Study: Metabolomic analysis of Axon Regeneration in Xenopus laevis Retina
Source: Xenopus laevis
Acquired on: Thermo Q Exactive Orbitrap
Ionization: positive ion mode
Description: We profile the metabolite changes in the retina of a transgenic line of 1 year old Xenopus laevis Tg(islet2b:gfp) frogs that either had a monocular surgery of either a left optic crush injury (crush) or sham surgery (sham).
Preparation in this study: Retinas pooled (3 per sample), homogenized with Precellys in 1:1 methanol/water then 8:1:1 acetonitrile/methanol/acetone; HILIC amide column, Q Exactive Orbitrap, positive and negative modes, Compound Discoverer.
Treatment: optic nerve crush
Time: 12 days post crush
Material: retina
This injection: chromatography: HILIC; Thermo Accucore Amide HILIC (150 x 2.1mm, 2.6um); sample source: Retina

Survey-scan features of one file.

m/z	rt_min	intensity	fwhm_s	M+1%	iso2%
331.208	14.49	6.7e5	6	22	-
83.061	14.49	6.4e5	4	-	-
620.435	14.49	5.5e5	6	32	10
277.113	14.49	5.4e5	6	22	-
146.117	14.49	5.2e5	5	7	-
132.102	14.49	4.2e5	9	-	-
79.990	14.49	3.8e5	4	-	-
298.310	14.49	3.6e5	9	20	-
304.299	14.49	3.2e5	9	23	-
537.339	14.49	3.1e5	5	16	-
581.365	14.49	2.8e5	6	28	-
313.198	14.49	2.8e5	6	-	-
256.299	14.49	2.7e5	9	19	-
282.315	14.49	2.4e5	5	19	-
493.312	14.49	2.4e5	6	27	-
625.391	14.49	2.1e5	6	-	-
167.154	14.49	2.1e5	5	-	-
261.130	14.49	1.9e5	6	-	-
279.084	14.49	1.9e5	9	32	19
533.387	14.49	1.8e5	6	16	-
95.061	14.49	1.7e5	5	-	-
155.144	14.49	1.6e5	5	-	-
300.325	14.49	1.5e5	5	22	-
665.465	14.49	1.5e5	7	25	-
481.261	14.49	1.4e5	7	17	-
669.417	14.49	1.3e5	6	33	-
489.360	14.49	1.1e5	6	-	-
560.415	14.49	1.1e5	6	29	-
155.154	14.49	1.1e5	9	-	-
516.388	14.49	1.0e5	6	23	-
409.183	14.49	9.5e4	5	-	-
597.339	14.49	9.4e4	6	39	-
105.111	14.51	1.1e6	4	5	-
217.104	14.51	2.5e5	9	8	-
337.146	14.51	1.7e5	9	-	-
116.107	14.51	9.8e4	9	-	-
349.182	14.53	4.8e5	6	14	-
305.156	14.53	4.5e5	6	17	-
393.209	14.53	4.1e5	6	18	-
437.235	14.53	2.6e5	7	25	-
460.275	14.53	2.4e5	6	35	-
474.291	14.53	2.3e5	7	36	-
215.125	14.60	1.8e5	8	-	-
250.201	14.60	1.4e5	7	14	-
195.122	14.60	1.2e5	5	-	-
173.078	14.60	1.0e5	9	-	-
113.107	14.62	1.2e6	5	-	-
88.113	14.72	8.1e5	4	-	-
87.100	14.72	2.9e5	4	-	-
97.077	14.79	1.4e6	3	-	-
103.095	14.79	1.1e6	3	-	-
95.061	14.79	1.0e6	3	-	-
308.243	14.79	1.0e6	4	13	-
100.113	14.79	9.1e5	3	-	-
89.116	14.79	5.3e5	4	-	-
326.253	14.79	5.1e5	4	15	-
101.108	14.79	4.9e5	3	-	-
81.045	14.79	4.8e5	3	-	-
123.079	14.79	4.7e5	3	-	-
94.066	14.79	4.1e5	3	-	-
312.290	14.79	3.9e5	3	-	-
479.096	14.79	3.8e5	3	31	-
108.081	14.79	3.3e5	3	-	-
497.236	14.79	2.9e5	3	-	-
460.276	14.79	2.9e5	4	-	-
630.268	14.79	2.8e5	3	54	-
90.092	14.79	2.7e5	3	-	-
546.400	14.79	2.2e5	4	40	-
205.191	14.79	2.1e5	3	-	-
75.094	14.79	2.0e5	3	-	-
444.332	14.79	2.0e5	3	-	-
99.092	14.79	1.9e5	7	-	-
342.101	14.79	1.9e5	5	-	-
603.240	14.79	1.8e5	4	-	-
516.389	14.79	1.7e5	4	-	-
326.378	14.79	1.6e5	3	-	-
416.285	14.79	1.6e5	4	-	-
502.373	14.79	1.5e5	3	-	-
88.076	14.79	1.4e5	3	-	-
678.478	14.79	1.4e5	3	53	-
85.077	14.79	1.4e5	4	-	-
441.176	14.79	1.3e5	3	-	-
560.415	14.79	1.3e5	4	-	-
407.050	14.79	1.3e5	3	-	-
604.441	14.79	1.1e5	9	-	-
408.368	14.79	1.1e5	3	-	-
294.939	14.79	1.1e5	5	-	-
380.177	14.79	1.1e5	5	-	-
482.405	14.79	1.0e5	4	-	-
722.505	14.79	9.7e4	3	-	-
468.389	14.79	9.5e4	6	-	-
394.353	14.79	9.4e4	4	-	-
167.154	14.81	1.5e6	3	-	-
251.185	14.81	1.5e6	3	12	-
141.139	14.81	1.4e6	3	9	-
240.180	14.81	1.4e6	3	9	-
118.123	14.81	1.4e6	3	-	-
278.067	14.81	1.4e6	3	37	-
196.206	14.81	1.4e6	3	14	-
391.193	14.81	1.3e6	3	24	-
